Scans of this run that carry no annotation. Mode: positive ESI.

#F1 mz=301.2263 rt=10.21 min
#Mass	Abund [%]
171.0735	4.1
201.0008	5.1
213.1082	3.1
214.9962	2.8
217.0191	9.9
230.9828	2.9
245.0846	29.5
246.1093	5.0
255.0935	5.6
265.0312	8.7
270.2840	4.7
282.1406	11.4
283.0762	100.0
284.1421	5.5

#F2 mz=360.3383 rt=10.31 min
#Mass	Abund [%]
156.0230	2.4
170.1294	4.0
175.1324	13.2
177.1417	8.2
186.0253	4.5
205.2021	3.4
248.1604	6.8
261.9398	4.4
272.1961	2.4
324.3905	5.2
332.1793	38.8
333.2036	2.9
342.1888	100.0
343.1472	9.6

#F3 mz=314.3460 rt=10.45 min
#Mass	Abund [%]
173.2225	2.4
286.9742	2.8
296.3236	100.0
297.3534	22.1
312.3561	30.6

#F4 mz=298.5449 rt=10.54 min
#Mass	Abund [%]
169.1155	15.6
178.9602	15.6
197.1784	13.4
227.1156	11.9
245.1886	24.7
253.1157	13.9
264.2094	34.2
270.2718	9.2
270.9905	21.8
279.1256	100.0
280.1373	49.4
280.9366	19.8
281.1188	16.1
282.1474	13.2

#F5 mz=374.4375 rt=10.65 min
#Mass	Abund [%]
144.0787	3.3
170.1111	7.6
175.1894	11.9
176.1907	2.4
177.2173	7.6
184.1402	4.3
200.1045	7.6
205.2159	3.6
231.1628	2.3
346.2350	33.3
347.2323	7.0
356.1840	100.0
357.1736	22.8
358.2062	2.8

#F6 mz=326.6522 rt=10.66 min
#Mass	Abund [%]
184.2197	13.4
186.2338	100.0
187.2214	11.7

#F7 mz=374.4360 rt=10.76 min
#Mass	Abund [%]
140.1007	2.5
147.1573	2.5
170.0215	6.8
175.1801	15.3
177.1709	3.9
184.0961	4.4
200.0376	8.1
201.0778	3.2
205.2112	4.2
346.2217	46.2
347.2148	6.6
356.2031	100.0
357.2149	19.0
358.1955	2.7

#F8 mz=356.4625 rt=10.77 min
#Mass	Abund [%]
156.1130	21.0
170.0759	19.5
173.1992	17.2
184.0911	21.3
196.0233	16.8
211.1169	20.4
213.1119	32.5
227.1755	28.2
253.0833	17.2
300.1184	18.6
302.1068	100.0
303.1379	46.0
314.1630	63.7
315.1564	17.5

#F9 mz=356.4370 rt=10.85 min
#Mass	Abund [%]
142.0632	9.4
156.0942	11.9
170.1041	11.6
173.2178	12.5
213.1596	31.4
281.1387	9.9
300.0527	13.9
302.1484	100.0
303.0929	20.1
314.1343	47.2
315.1356	14.5
326.2224	13.4
327.2208	13.1
338.1843	17.7

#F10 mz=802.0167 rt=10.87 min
#Mass	Abund [%]
428.1469	3.5
429.1377	5.1
430.1480	15.5
637.1190	5.8
638.1415	4.6
715.3479	5.1
740.2983	4.9
741.3040	13.8
742.3021	6.3
743.3111	3.5
770.2816	100.0
771.2321	63.1
772.2684	19.1
773.2807	18.6

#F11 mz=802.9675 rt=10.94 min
#Mass	Abund [%]
400.1431	6.7
427.1383	5.1
428.1249	4.7
430.0984	27.5
431.0968	9.0
637.1226	6.6
638.1144	4.9
741.2613	9.8
745.2829	5.0
770.3028	56.9
771.2548	100.0
772.2446	28.6
773.2544	32.0
774.3622	10.1

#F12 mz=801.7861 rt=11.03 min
#Mass	Abund [%]
427.1663	10.4
430.1615	6.9
624.1355	5.2
637.1397	16.9
638.1725	19.4
639.1248	5.9
740.2667	4.8
741.3257	10.2
752.2617	8.2
770.2625	100.0
771.2685	54.0
772.3277	17.6
773.2728	10.1
783.2568	5.0

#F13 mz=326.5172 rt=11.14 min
#Mass	Abund [%]
184.0709	2.3
186.2087	100.0
267.1467	2.6
296.3226	2.2

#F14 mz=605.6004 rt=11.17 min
#Mass	Abund [%]
286.9783	10.7
501.2213	10.2
506.5876	35.2
524.2776	9.8
563.0374	11.5
565.4498	10.4
574.6828	12.9
582.1594	10.5
585.9190	13.9
587.2898	100.0
587.9012	16.2
588.1506	28.0
588.3962	23.1
589.3308	17.4

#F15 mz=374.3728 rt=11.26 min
#Mass	Abund [%]
144.0697	2.8
170.0821	6.3
175.1402	18.0
177.1937	5.0
184.0887	5.0
200.0576	7.3
205.2292	4.7
213.1741	3.3
345.2840	2.5
346.1998	29.8
347.1774	5.7
356.2154	100.0
357.1985	23.9
358.1911	2.4

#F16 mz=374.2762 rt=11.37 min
#Mass	Abund [%]
144.0755	4.2
170.0866	4.6
175.1616	16.1
176.1614	2.0
177.2059	7.0
184.0865	3.4
188.0280	2.1
200.1132	6.5
205.1744	3.8
262.1120	2.4
346.2203	28.2
347.2407	5.1
356.2088	100.0
357.2100	21.7

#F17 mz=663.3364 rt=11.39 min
#Mass	Abund [%]
336.1891	43.8
337.1646	30.1
481.2523	49.1
516.1754	58.4
517.2410	30.5
518.1942	32.5
543.3457	72.9
544.2888	19.6
549.2119	100.0
550.2321	23.2
551.2830	69.8
607.2620	59.8
608.2837	26.1
646.4295	16.8

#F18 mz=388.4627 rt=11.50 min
#Mass	Abund [%]
131.0534	9.2
170.1125	9.3
184.1072	8.5
191.1651	8.6
245.1680	8.4
304.0898	9.3
342.1367	7.2
346.1281	8.5
357.1406	9.6
360.2140	81.2
361.2340	13.6
369.1211	7.9
370.1731	100.0
371.2366	31.4

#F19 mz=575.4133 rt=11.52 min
#Mass	Abund [%]
253.1611	21.9
393.1341	100.0
394.2153	21.3
412.3210	55.2
481.9721	34.8
500.0221	26.5
528.1050	37.6
529.0930	27.0
541.2041	22.6
545.0620	28.8
556.1320	33.6
558.2611	31.6
558.6079	23.0
559.3644	44.0

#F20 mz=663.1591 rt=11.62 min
#Mass	Abund [%]
218.1358	6.5
336.1562	35.2
337.1440	13.2
354.1683	10.5
449.1997	20.6
450.2681	9.9
518.4816	4.1
549.2394	100.0
550.2563	45.2
551.2705	15.5
600.9293	4.2
607.3408	16.4
608.2918	5.4
626.7960	4.4

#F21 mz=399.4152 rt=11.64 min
#Mass	Abund [%]
148.9277	61.4
217.1230	26.5
257.2234	25.4
285.1668	52.2
294.0217	60.0
310.2774	30.9
332.0601	24.6
336.1443	24.6
339.2747	26.9
353.0723	68.5
380.3101	49.7
380.8835	55.4
381.3631	100.0
382.1415	41.6

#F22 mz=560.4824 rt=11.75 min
#Mass	Abund [%]
267.1596	9.7
381.2428	21.1
383.2354	16.1
391.2697	39.1
392.2350	10.8
393.3282	18.6
401.2969	29.3
409.2805	33.4
410.3133	12.0
427.2833	100.0
428.2785	24.1
516.3030	10.3
542.2512	81.4
543.2309	27.1

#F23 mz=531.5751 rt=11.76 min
#Mass	Abund [%]
324.1469	52.2
349.2026	61.2
350.1764	45.7
370.1155	34.7
427.0729	41.1
443.1541	55.6
472.9039	45.6
474.1764	38.2
476.8748	53.0
484.0727	42.1
486.2115	75.6
487.1279	100.0
510.0948	33.8
512.3401	52.4

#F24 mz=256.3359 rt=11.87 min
#Mass	Abund [%]
100.1049	12.4
102.1408	100.0
107.0488	5.3
114.1218	5.2
121.1295	3.7
130.1733	13.6
144.1422	18.8
149.1690	4.5
170.1255	6.3
172.1374	16.5
181.1156	4.3
200.2061	19.9
214.2470	11.7
219.0843	4.0

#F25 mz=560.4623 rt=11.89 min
#Mass	Abund [%]
285.1985	15.3
348.2740	15.7
381.3021	20.6
383.2909	21.6
391.2682	36.2
393.3209	30.6
401.2236	20.0
409.2597	40.1
427.2603	100.0
428.2054	28.4
516.2556	19.0
532.0642	11.4
542.2863	96.4
543.2869	36.2

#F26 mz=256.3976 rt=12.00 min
#Mass	Abund [%]
102.0823	100.0
116.1383	86.9
130.0864	21.2
149.1216	24.4
158.1369	19.7
192.9464	15.4
200.1316	22.7
201.1104	17.8
203.1234	19.9
215.9030	14.8
219.1248	28.3
233.8539	49.5
237.0027	27.4
237.2204	24.2

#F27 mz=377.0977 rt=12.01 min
#Mass	Abund [%]
157.1150	57.5
159.1249	72.5
171.1171	100.0
183.1228	15.3
185.1301	13.4
197.0926	36.3
249.1035	20.4
251.1450	45.1
252.1893	13.3
253.1880	52.1
293.1982	36.3
347.1205	12.5
357.2358	72.8
358.2663	15.5

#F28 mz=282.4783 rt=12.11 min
#Mass	Abund [%]
109.1395	6.1
125.1171	5.3
135.1731	12.0
139.0993	5.9
149.1525	13.5
163.1356	13.9
165.2072	5.4
177.1360	9.7
184.1713	6.1
191.2350	6.4
247.2164	100.0
248.2408	15.9
265.2397	85.2
266.2146	9.1

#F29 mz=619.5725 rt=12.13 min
#Mass	Abund [%]
485.1523	2.3
562.3161	2.5
601.2155	100.0
602.1824	39.0
603.1869	12.9
604.1708	2.1

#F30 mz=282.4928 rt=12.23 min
#Mass	Abund [%]
109.1437	6.4
121.1562	6.1
123.1136	6.4
135.1389	14.6
149.1859	13.1
151.1288	4.9
163.1740	13.8
165.1794	7.7
177.2063	8.0
191.1687	6.2
247.2392	100.0
248.2398	10.6
265.2252	71.3
266.2274	7.8

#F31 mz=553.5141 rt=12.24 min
#Mass	Abund [%]
285.0383	3.7
313.2729	11.2
403.1270	2.9
419.1335	100.0
420.1211	28.1
421.1520	4.2
542.1414	2.1

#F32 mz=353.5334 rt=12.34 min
#Mass	Abund [%]
306.1151	54.0
334.1228	100.0
336.4062	7.2

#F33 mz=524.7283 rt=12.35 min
#Mass	Abund [%]
240.1911	5.8
313.2568	100.0
314.3465	18.3
331.1862	11.2
357.7205	7.1
358.2561	7.7
359.2042	87.1
359.7421	31.2
360.2173	52.2
360.7439	13.0
361.2157	5.0
381.3693	4.0
387.2047	8.7
481.2011	5.7

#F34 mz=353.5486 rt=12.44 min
#Mass	Abund [%]
221.1467	30.8
241.2407	28.7
289.2100	31.8
299.2092	25.9
334.1656	100.0
336.3328	37.9

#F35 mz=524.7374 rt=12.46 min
#Mass	Abund [%]
239.2131	4.1
240.0873	4.3
313.2534	66.3
314.3254	6.3
331.2004	9.4
358.2123	7.6
359.1909	100.0
359.7227	24.4
360.2269	36.6
360.6845	15.0
361.1724	6.0
479.2055	11.9
481.1733	6.4
515.3073	4.3

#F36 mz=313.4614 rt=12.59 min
#Mass	Abund [%]
104.1390	11.4
123.0178	6.0
130.1470	6.1
137.0506	8.4
138.1466	7.5
146.0699	5.1
151.0844	6.1
239.1542	6.8
252.1153	5.6
286.2682	15.9
286.8971	6.7
294.3197	7.9
296.2744	100.0

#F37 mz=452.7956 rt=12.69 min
#Mass	Abund [%]
172.2041	6.4
184.2197	4.9
312.3580	100.0
313.3791	26.5

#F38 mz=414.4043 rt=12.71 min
#Mass	Abund [%]
272.9231	2.1
301.0635	4.2
356.7985	2.4
366.3840	2.2
378.3976	10.8
379.3944	3.1
382.4221	3.9
383.3189	2.5
390.7069	3.3
394.4754	4.3
395.3519	8.9
396.4162	100.0
397.4280	16.7

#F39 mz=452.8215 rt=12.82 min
#Mass	Abund [%]
184.2208	6.8
238.1207	13.4
244.2166	4.8
295.0755	4.3
309.1755	6.3
310.3341	10.6
312.3585	100.0
313.3362	19.9
325.1542	8.1
411.1917	18.9
413.1942	16.7
432.1769	5.5
433.3258	5.8
435.0247	4.9

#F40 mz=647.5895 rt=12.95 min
#Mass	Abund [%]
235.0126	16.9
291.0982	9.7
329.2061	13.0
347.0716	15.2
385.1565	30.5
441.2697	100.0
442.2432	27.3
535.2371	11.4
591.3331	58.1
592.3149	14.2
607.2576	10.7
628.3659	14.5
630.1742	11.1
639.9602	9.6

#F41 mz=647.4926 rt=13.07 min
#Mass	Abund [%]
273.0206	5.2
291.1430	7.9
329.1146	12.7
347.1493	7.9
385.2051	32.0
386.2567	7.2
423.2067	5.1
441.2674	100.0
442.2425	28.7
535.2782	5.4
591.3232	46.1
592.3699	23.6
628.0026	6.6
629.2948	6.7

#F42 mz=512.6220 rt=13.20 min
#Mass	Abund [%]
228.2355	24.1
256.2905	91.0
257.2596	18.6
283.2579	100.0
284.2268	23.9
311.2310	24.0
327.1920	12.0
471.1034	37.7
472.1063	11.3
473.1099	8.3
493.1753	9.2
494.4926	14.6
495.2369	30.4
496.2404	13.7

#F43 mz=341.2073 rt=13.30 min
#Mass	Abund [%]
125.1445	22.4
131.0668	20.9
137.0510	18.8
155.1337	34.1
171.0842	16.1
173.0297	18.8
200.9820	22.4
223.9041	16.4
249.0668	17.3
267.1939	25.1
269.2099	20.4
285.2757	100.0
286.2017	17.3
323.0221	15.6

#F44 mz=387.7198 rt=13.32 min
#Mass	Abund [%]
179.1311	5.0
208.9468	23.5
240.9699	68.5
242.9719	30.1
244.9576	5.7
247.0118	5.2
254.1156	100.0
255.1165	43.1
256.1052	8.3
267.0728	11.3
341.2672	7.2
342.3205	13.0
368.6502	5.2
385.1786	5.6

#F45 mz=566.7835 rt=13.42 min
#Mass	Abund [%]
341.3031	61.8
342.3558	17.0
359.2078	5.5
385.8198	5.1
386.3109	7.2
387.2762	100.0
387.7475	36.6
388.2301	44.2
388.7096	19.3
389.2107	7.3
415.1507	4.4
417.1909	3.4
507.2065	7.1
509.1830	4.7

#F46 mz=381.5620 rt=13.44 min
#Mass	Abund [%]
143.0209	25.1
155.0220	15.3
172.1466	20.2
173.0531	24.6
183.1471	26.2
237.2358	100.0
281.2093	15.4
283.2715	24.4
285.1157	40.3
331.8688	20.5
363.2491	16.1
373.2740	30.2
376.0660	24.0
377.2654	29.5

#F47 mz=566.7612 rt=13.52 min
#Mass	Abund [%]
255.1009	2.9
341.3403	65.5
342.2762	15.0
359.3329	7.9
385.7560	12.6
386.2577	2.9
387.2276	100.0
387.7321	41.6
388.2178	34.0
388.7274	20.3
389.2198	6.5
415.1938	2.9
507.2607	11.2
509.1474	4.2

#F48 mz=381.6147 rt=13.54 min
#Mass	Abund [%]
310.2112	64.0
317.9907	100.0
335.2045	7.5
340.6789	31.1
341.3967	29.5
354.4280	45.3
357.1490	19.7
359.8423	39.6
361.3655	91.1
363.0799	11.1

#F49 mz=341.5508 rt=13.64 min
#Mass	Abund [%]
109.1216	57.8
110.1013	16.5
123.1210	49.6
137.1544	46.6
149.0726	17.3
155.0961	77.4
165.1727	26.2
173.1713	18.5
184.1592	18.0
200.2527	26.4
266.8347	15.9
267.2454	24.9
285.2198	100.0
286.2685	25.8

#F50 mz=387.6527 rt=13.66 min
#Mass	Abund [%]
109.0692	2.6
151.0822	3.3
232.9579	2.2
235.0691	2.1
240.9542	10.9
242.9290	2.3
246.9979	5.4
254.1181	18.0
255.1176	7.8
267.2524	10.7
341.3081	100.0
342.3136	23.2
343.2536	5.4

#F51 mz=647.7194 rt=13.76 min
#Mass	Abund [%]
235.0912	7.3
291.1353	10.6
329.1411	9.6
347.1580	12.1
385.1871	25.2
386.1718	5.2
423.2045	5.3
441.2547	100.0
442.2643	32.3
443.3127	6.2
535.2960	7.0
591.3326	42.6
592.2775	14.1
593.2943	4.7

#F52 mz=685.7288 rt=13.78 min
#Mass	Abund [%]
429.0891	18.1
506.3097	13.3
515.3561	8.4
639.3719	9.2
640.3212	100.0
641.2985	44.8
641.9412	13.3
666.4582	14.5
666.9696	11.9
668.3998	12.5
674.2694	8.4
675.6960	9.4
676.8356	9.4
683.4296	41.0

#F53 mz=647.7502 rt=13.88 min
#Mass	Abund [%]
235.0690	7.6
273.0624	3.0
291.0494	8.8
329.1707	10.6
347.1665	12.9
385.2262	30.5
386.2265	8.7
403.2008	2.9
441.2722	100.0
442.2671	29.7
443.3022	4.2
535.2723	4.7
591.3381	46.6
592.3922	17.2

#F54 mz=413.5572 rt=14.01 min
#Mass	Abund [%]
171.0070	10.6
188.9864	11.1
301.0912	100.0
302.1190	15.6
372.2718	3.3

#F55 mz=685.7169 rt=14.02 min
#Mass	Abund [%]
196.0863	7.3
405.1512	9.3
426.8344	7.9
459.3124	6.7
513.4095	9.1
515.3262	10.2
571.3353	6.9
639.2720	6.5
640.3306	100.0
641.2601	30.9
665.4604	8.6
667.2761	9.5
681.3060	6.4
683.4786	24.8

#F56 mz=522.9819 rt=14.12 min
#Mass	Abund [%]
268.2429	2.6
269.2023	2.1
270.3133	81.8
296.2388	5.3
298.3406	100.0
299.3547	20.2
435.1156	2.1
463.2205	2.8
475.3655	2.1
482.1247	7.0
483.0866	3.1
495.2332	2.1
503.3511	2.2

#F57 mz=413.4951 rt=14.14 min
#Mass	Abund [%]
127.0966	4.4
170.9911	17.6
188.9560	21.1
285.0142	4.6
301.1003	100.0
302.0771	29.2
356.0190	6.0
367.1893	6.0
371.1781	4.4
376.3633	6.7
394.3091	6.8
395.2658	10.6
396.3110	7.6
397.2583	4.2

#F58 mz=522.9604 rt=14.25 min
#Mass	Abund [%]
270.2810	100.0
271.2946	27.1
296.2759	36.8
298.3605	89.6
299.3608	26.2
351.1511	16.1
409.2557	14.5
440.9889	14.5
477.3660	18.3
481.1971	17.7
503.3640	29.3
504.2217	19.4
505.3619	31.5
521.4277	14.4

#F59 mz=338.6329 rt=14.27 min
#Mass	Abund [%]
121.1516	5.8
135.1111	7.1
139.1463	5.6
163.1487	9.9
177.2040	7.5
191.1948	13.2
205.0934	8.1
219.2091	5.0
221.2567	5.2
254.2518	9.6
303.3105	87.2
304.2908	25.5
321.3102	100.0
322.3290	16.3

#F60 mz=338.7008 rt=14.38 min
#Mass	Abund [%]
137.1103	9.1
177.0898	8.6
189.0461	8.0
191.1620	8.6
205.1797	12.2
226.2657	6.9
240.1772	7.2
254.1347	8.6
267.0386	15.1
268.2491	8.2
303.2656	83.5
304.3173	21.8
321.3422	100.0
322.3105	22.3

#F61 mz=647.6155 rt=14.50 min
#Mass	Abund [%]
263.1448	24.7
329.1110	13.2
385.1911	12.0
419.1580	91.4
420.2437	12.8
441.3405	37.1
442.3318	13.3
463.2171	12.2
513.3018	80.2
514.2755	13.8
527.3881	100.0
528.2834	34.5
591.3246	31.8
645.3703	33.4

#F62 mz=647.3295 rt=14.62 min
#Mass	Abund [%]
441.3293	4.1
527.3538	25.7
528.3728	9.2
567.3342	2.6
601.3814	4.3
630.4692	2.3
645.4232	100.0

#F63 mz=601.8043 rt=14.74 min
#Mass	Abund [%]
265.1856	48.5
319.2562	35.2
389.1306	35.6
415.1898	100.0
475.2845	65.8
483.3488	87.0
490.2443	35.9
523.3632	33.2
533.3218	38.0
543.4497	45.2
545.4240	36.9
546.3646	45.6
582.5416	57.1
583.2725	69.2

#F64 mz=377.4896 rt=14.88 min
#Mass	Abund [%]
129.0755	9.2
142.1170	11.4
157.1183	70.0
159.1405	100.0
160.1508	13.5
171.1283	82.6
173.1572	7.6
183.1124	7.6
185.1735	14.0
197.1104	34.2
199.1600	7.8
211.1255	9.5
251.1694	15.8
253.1442	34.8

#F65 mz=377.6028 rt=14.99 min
#Mass	Abund [%]
142.0786	13.1
157.1222	64.9
159.1489	94.4
171.1319	100.0
185.1628	16.3
195.1414	17.5
197.1321	54.2
209.1163	11.7
225.1113	12.3
251.2023	20.2
252.2145	14.9
253.1290	29.0
265.0993	13.7
293.1680	40.7

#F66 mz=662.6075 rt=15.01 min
#Mass	Abund [%]
218.0617	4.8
336.1354	56.4
337.1498	10.5
354.1228	6.6
449.2491	21.6
450.2464	10.6
489.3199	8.5
496.1915	4.1
549.2323	100.0
550.2535	36.8
551.2480	27.6
552.2076	4.2
607.2968	32.2
608.3459	5.1

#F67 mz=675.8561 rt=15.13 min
#Mass	Abund [%]
336.1301	46.4
337.1299	19.2
350.1391	66.1
351.1490	22.5
389.1703	49.6
419.1512	69.0
420.1421	21.0
463.2728	40.5
541.2868	100.0
542.3277	21.7
549.3061	50.0
563.2378	91.4
564.2735	27.8
657.4174	28.0

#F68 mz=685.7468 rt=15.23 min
#Mass	Abund [%]
428.3737	4.2
515.2589	16.9
552.2726	4.2
580.6531	9.9
613.1804	3.8
639.4890	4.6
640.2899	100.0
641.2995	36.0
661.2460	4.5
663.9397	4.9
681.4366	6.9
681.7821	9.9
683.3408	15.3
683.6458	4.3

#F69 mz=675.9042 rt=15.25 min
#Mass	Abund [%]
263.1367	19.3
336.1862	9.6
419.1780	83.7
420.1795	16.2
541.3363	100.0
542.3430	32.0
543.3545	6.6
563.2692	18.2
653.3795	19.0
654.3730	26.0
655.3679	11.3
670.3887	8.8
670.6995	8.9
671.4369	7.9

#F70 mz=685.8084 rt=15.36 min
#Mass	Abund [%]
196.1237	36.1
389.3346	100.0
444.1780	37.8
450.8660	54.6
553.3969	95.2
619.2722	19.6
620.4600	19.8
629.8035	56.6
640.2682	91.2
642.3356	36.7
650.4624	24.4
661.0861	40.6
664.4285	31.0
683.4073	28.9

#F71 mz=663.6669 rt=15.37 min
#Mass	Abund [%]
495.2557	15.8
496.2184	7.4
549.2892	2.8
551.3000	68.8
552.2744	30.9
553.3223	4.9
607.3246	100.0
608.3132	38.4
609.2679	6.1

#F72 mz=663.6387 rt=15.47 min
#Mass	Abund [%]
336.1951	4.0
495.2617	15.7
496.2173	5.3
549.3049	6.3
550.3528	4.0
551.2916	67.9
552.2697	21.5
553.3148	3.8
607.3085	100.0
608.2883	41.1
609.3290	4.7

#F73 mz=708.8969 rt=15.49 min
#Mass	Abund [%]
607.3721	26.6
608.3236	10.6
663.3827	100.0
663.5881	10.9
664.3381	46.3
665.3697	8.1

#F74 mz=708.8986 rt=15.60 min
#Mass	Abund [%]
607.3337	26.8
608.3595	9.5
663.4194	100.0
664.3343	46.8
665.3724	5.1

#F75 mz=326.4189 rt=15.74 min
#Mass	Abund [%]
109.1335	2.1
137.1340	2.0
184.2261	6.9
186.2039	100.0
187.2076	13.2
239.1471	3.7
241.1741	3.1
265.2595	6.3
282.3517	3.8
283.0947	6.2
297.1767	2.2

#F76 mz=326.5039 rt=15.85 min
#Mass	Abund [%]
111.1429	31.2
151.1644	18.6
184.2033	69.1
185.1322	19.3
221.1391	13.7
223.0534	28.5
227.2093	13.3
239.1905	100.0
240.0393	37.1
265.2229	60.4
284.3221	26.9
307.2995	18.8
308.2411	16.2
310.3154	30.5

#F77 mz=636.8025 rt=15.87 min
#Mass	Abund [%]
313.2128	9.3
337.2751	8.3
339.2036	19.5
340.2482	5.8
504.2856	5.5
553.2809	7.1
577.5215	100.0
578.4655	28.7
603.4963	99.3
604.4981	42.6
605.5211	16.4
606.4240	4.9
618.4559	5.5
628.4680	6.2

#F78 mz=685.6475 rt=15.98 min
#Mass	Abund [%]
196.1241	10.8
214.1454	2.4
345.0765	2.4
375.8972	3.3
446.2823	2.7
612.2759	3.0
617.5313	22.5
618.5002	8.5
627.2735	3.9
640.3038	100.0
640.8788	2.5
641.2252	25.3
642.3554	2.8
683.3660	11.0

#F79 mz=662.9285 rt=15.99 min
#Mass	Abund [%]
218.1265	5.2
336.1597	55.0
337.1386	19.8
354.1179	6.3
449.2478	29.2
450.2208	5.7
495.2257	4.4
549.2904	100.0
550.2544	41.2
551.2968	35.0
552.2949	13.3
607.3143	44.4
608.2778	13.9
661.3642	5.4

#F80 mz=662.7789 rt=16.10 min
#Mass	Abund [%]
218.1259	5.7
336.1468	46.5
337.1793	14.8
338.1823	3.3
354.1389	8.7
449.2885	18.6
450.2334	7.6
495.2842	5.3
549.2521	100.0
550.2340	31.9
551.2935	30.6
552.2822	6.5
607.2939	28.6
608.3088	8.5

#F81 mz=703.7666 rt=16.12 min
#Mass	Abund [%]
389.1328	44.7
390.1547	18.8
419.1514	68.7
503.1616	18.0
569.3304	100.0
570.3700	20.6
634.4908	13.6
656.2157	22.2
677.4280	16.9
680.2901	14.3
685.3707	45.2
686.4032	29.5
687.4243	28.3
701.6545	26.9

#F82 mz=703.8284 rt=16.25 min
#Mass	Abund [%]
232.1547	29.8
419.0955	77.2
569.2980	100.0
570.2477	49.3
577.1452	31.0
607.1563	30.1
637.3589	48.9
654.9286	31.2
659.4733	52.9
685.1744	85.9
685.3738	45.6
686.3790	30.7
688.7406	30.6
702.2040	42.8

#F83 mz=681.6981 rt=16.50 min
#Mass	Abund [%]
259.1133	26.1
350.0844	33.0
387.7718	23.0
411.1811	36.2
543.3993	60.1
545.2709	33.6
554.2124	22.7
561.2953	93.0
562.2339	66.9
580.3301	22.3
597.1686	41.0
662.9306	29.5
663.3518	100.0
679.4656	81.5

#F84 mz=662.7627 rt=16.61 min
#Mass	Abund [%]
218.0807	5.4
236.1282	2.8
336.1492	51.5
337.1649	14.4
354.1213	4.1
449.2120	13.2
450.2809	7.0
495.2663	4.5
549.2480	100.0
550.2292	35.2
551.2466	18.0
552.2365	5.7
607.2694	16.3
608.3029	11.1

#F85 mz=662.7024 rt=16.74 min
#Mass	Abund [%]
218.0910	6.6
236.1084	3.7
336.1809	58.5
337.1665	16.0
354.1275	10.8
449.2286	25.0
450.2819	5.8
495.2702	4.3
549.2645	100.0
550.2421	35.3
551.2870	16.6
552.2882	4.1
607.3130	19.6
608.2897	6.0

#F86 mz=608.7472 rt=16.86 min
#Mass	Abund [%]
197.0531	45.5
268.9420	41.8
270.9903	91.0
355.0117	100.0
401.2096	43.8
426.1160	35.9
474.8031	91.8
551.2029	38.5
552.2724	65.4
565.2405	48.3
567.7154	45.8
573.4281	45.5
590.3035	62.9
607.1498	41.4

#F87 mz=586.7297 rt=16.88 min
#Mass	Abund [%]
474.3087	55.7
475.3062	14.8
476.3262	5.0
530.3377	100.0
531.3314	43.3
532.3374	5.9
568.4668	5.9

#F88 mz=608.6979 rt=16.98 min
#Mass	Abund [%]
284.9769	23.9
305.1563	27.7
317.2090	26.7
339.1812	34.3
354.9821	100.0
433.2094	46.0
495.3917	48.8
536.3031	25.4
538.5322	34.2
551.2506	34.6
574.5845	37.0
589.3788	31.4
590.7142	26.3
592.5042	43.2

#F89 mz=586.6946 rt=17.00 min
#Mass	Abund [%]
290.1789	4.9
371.2038	2.2
393.1552	2.6
474.2895	46.3
475.3136	10.6
476.1936	2.8
530.3203	100.0
531.3300	35.2
532.3350	7.2
543.2433	2.2
568.5037	28.5
569.5912	10.7
570.5621	3.8

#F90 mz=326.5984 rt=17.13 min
#Mass	Abund [%]
186.2342	100.0
187.2369	11.7
239.1380	7.4
241.1640	2.7
265.1714	5.8
296.2997	3.0

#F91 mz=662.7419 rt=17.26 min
#Mass	Abund [%]
218.1141	7.6
336.1652	63.5
337.1410	16.0
354.1659	8.8
355.1835	3.4
449.2735	24.4
450.2845	7.2
467.2403	3.5
495.2205	4.9
549.2559	100.0
550.2559	36.5
551.2870	19.1
607.3108	22.9
608.3447	7.2

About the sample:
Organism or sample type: Fungi
Acquired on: amaZon X
Preparation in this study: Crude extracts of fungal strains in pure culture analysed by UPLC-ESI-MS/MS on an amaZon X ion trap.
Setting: root endosphere isolate
Method: UPLC-ESI-MS/MS, amaZon X
Material: crude extract of pure fungal culture
Project: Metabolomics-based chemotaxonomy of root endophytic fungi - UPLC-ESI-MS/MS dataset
